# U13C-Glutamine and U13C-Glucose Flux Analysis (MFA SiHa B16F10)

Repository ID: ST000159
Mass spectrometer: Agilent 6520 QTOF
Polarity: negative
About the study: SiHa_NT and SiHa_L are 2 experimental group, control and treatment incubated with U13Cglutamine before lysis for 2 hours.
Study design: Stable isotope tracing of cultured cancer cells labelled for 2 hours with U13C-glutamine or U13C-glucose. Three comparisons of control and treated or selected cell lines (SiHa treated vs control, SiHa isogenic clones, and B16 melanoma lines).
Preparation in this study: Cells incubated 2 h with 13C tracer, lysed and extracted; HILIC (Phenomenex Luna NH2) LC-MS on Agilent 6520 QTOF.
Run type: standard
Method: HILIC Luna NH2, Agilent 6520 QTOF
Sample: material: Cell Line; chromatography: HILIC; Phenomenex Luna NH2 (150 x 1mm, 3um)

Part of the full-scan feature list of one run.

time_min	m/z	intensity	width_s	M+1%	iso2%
18.70	111.015	8.0e3	18	9	-
18.72	411.083	4.5e3	18	-	-
18.72	294.003	4.1e3	27	-	-
18.73	191.026	1.1e5	23	-	-
18.73	197.045	1.0e4	19	-	-
18.75	372.977	1.7e4	20	20	-
18.75	295.000	1.5e4	23	-	-
18.78	192.029	7.5e3	23	-	-
18.78	371.981	4.2e3	22	-	-
18.78	193.054	2.8e3	6	-	-
18.82	184.993	9.4e3	19	-	-
18.83	196.985	1.3e4	17	-	-
18.85	152.993	2.9e3	17	-	-
18.85	210.996	2.9e3	15	-	-
18.85	208.077	2.6e3	56	-	-
18.88	742.070	4.6e3	22	29	-
18.88	133.017	3.0e3	47	-	-
18.90	419.017	1.0e5	29	21	39
18.90	423.012	3.2e3	31	-	-
19.05	258.930	3.3e3	15	-	-
19.07	209.015	6.0e3	20	17	-
19.07	165.026	4.8e3	21	17	-
19.07	195.041	3.0e3	18	-	-
19.10	274.889	2.8e3	18	-	-
19.15	343.053	3.4e3	24	24	-
19.18	451.311	4.8e3	24	34	-
19.22	328.053	6.9e3	25	-	-
19.27	59.020	3.1e3	206	-	-
19.27	437.296	2.8e3	50	-	-
19.28	176.052	5.8e3	145	-	-
19.28	271.105	3.9e3	28	25	-
19.28	186.989	2.9e3	25	-	-
19.30	174.065	3.3e3	157	-	-
19.30	177.045	2.9e3	7	-	-
19.32	226.950	3.4e3	26	-	-
19.33	196.998	3.5e3	17	-	-
19.35	207.076	1.8e4	240	-	-
19.35	174.960	1.0e4	205	7	-
19.35	285.057	3.4e3	13	-	-
19.37	263.011	4.0e4	459	15	12
